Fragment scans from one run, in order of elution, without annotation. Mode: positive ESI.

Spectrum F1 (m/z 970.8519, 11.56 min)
mz,intensity
199.1419,3
203.1854,3
347.2590,3
369.3550,4
425.3468,3
585.4789,2
600.5250,3
601.5099,20
603.5303,4
615.5380,3
625.5258,2
645.5976,2
649.5734,5
649.6151,6
651.5958,3
651.6187,3
669.5696,2
671.5743,100
671.6317,73
673.6426,64
699.6638,5
773.5504,2
863.5527,6
875.5989,6
905.6255,2
935.6874,2
953.8221,2
953.8741,23

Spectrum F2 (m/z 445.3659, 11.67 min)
mz,intensity
102.1235,12
103.1312,4
139.0789,5
185.1120,7
254.9524,3
277.9688,3
280.9723,18
281.0373,12
297.0070,9
384.9272,24
399.3645,14
403.3583,11
417.3639,11
429.0862,7
445.3612,100

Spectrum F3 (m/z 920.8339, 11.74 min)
mz,intensity
149.1325,2
151.1532,2
161.1310,3
233.2215,2
243.2095,3
367.3416,3
369.3477,27
551.5009,4
575.4858,8
575.5175,5
579.5349,3
619.5657,4
619.6047,4
621.5556,7
621.5785,3
621.6108,9
623.4940,7
623.5746,100
623.6217,2
625.5062,4
647.5787,18
647.6242,41
835.6697,4
860.5936,10
903.7341,9
903.7620,6
903.8275,7
920.8389,68

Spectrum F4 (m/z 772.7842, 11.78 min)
mz,intensity
81.0700,2
83.0884,2
97.1061,2
111.1181,4
123.1184,2
125.1340,4
153.1630,3
181.1975,3
184.0730,13
195.2126,2
223.2385,2
237.2575,2
279.2305,3
298.2777,3
447.4250,2
475.5243,37
475.5613,2
489.4807,3
492.5377,3
492.5601,2
503.4779,2
545.5183,2
571.6100,3
571.6260,5
643.6355,11
755.5494,7
755.7618,100
772.7888,97

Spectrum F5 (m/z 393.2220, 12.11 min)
mz,intensity
57.0724,1
71.0884,2
72.0921,1
121.0279,3
149.0225,100
150.0258,74
151.0282,42
167.0328,14
168.0372,9
212.9307,10
272.9404,29
272.9636,5
280.1646,8
281.1629,6
290.9486,5
294.9216,4
333.0199,15

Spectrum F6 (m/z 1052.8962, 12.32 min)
mz,intensity
523.3799,1
547.4148,2
548.4228,2
549.4296,1
579.4383,31
635.5005,31
813.7096,1
814.7157,100
815.7227,3
829.7110,1
979.8054,3
1035.8687,22
1052.8954,93

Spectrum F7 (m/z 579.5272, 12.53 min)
mz,intensity
519.1463,3
519.2595,5
562.2918,3
579.5314,100

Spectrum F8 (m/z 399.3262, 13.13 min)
mz,intensity
88.1129,3
98.9796,1
119.0874,1
149.0231,1
173.0937,2
180.9786,3
199.0715,5
234.9037,1
256.9640,25
274.9779,5
279.0880,2
294.9255,3
296.2965,1
299.1618,8
338.9671,68
339.1523,6
356.9799,16
358.1513,2
381.3160,18
382.2589,4
399.3226,100

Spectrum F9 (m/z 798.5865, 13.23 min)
mz,intensity
113.1341,3
149.0226,20
167.0332,8
184.0737,2
261.1488,4
279.1576,8
391.2830,100
408.3111,3
738.3811,2
798.5886,15

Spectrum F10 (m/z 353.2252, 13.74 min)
mz,intensity
98.9754,1
128.9526,1
178.9977,1
205.0291,1
221.0416,1
232.9180,3
250.9290,1
250.9939,1
262.0946,1
292.9630,1
292.9899,1
293.0627,1
293.1801,1
312.1276,1
353.2288,100

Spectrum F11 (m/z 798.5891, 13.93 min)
mz,intensity
113.1323,2
149.0233,19
167.0340,6
184.0740,1
261.1475,3
279.1579,9
391.2833,100
408.3083,2
738.4315,1
798.5835,14

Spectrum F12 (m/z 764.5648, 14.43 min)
mz,intensity
60.0821,1
102.1283,17
184.0719,1
253.2540,1
579.5305,23
581.5550,1
623.4941,2
623.5226,2
662.1895,1
685.2970,1
728.2345,1
729.6035,1
746.5274,1
764.5692,100

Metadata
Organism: Homo sapiens
Sample: time: visit 3; material: plasma; clinical group: metabolic syndrome
Study: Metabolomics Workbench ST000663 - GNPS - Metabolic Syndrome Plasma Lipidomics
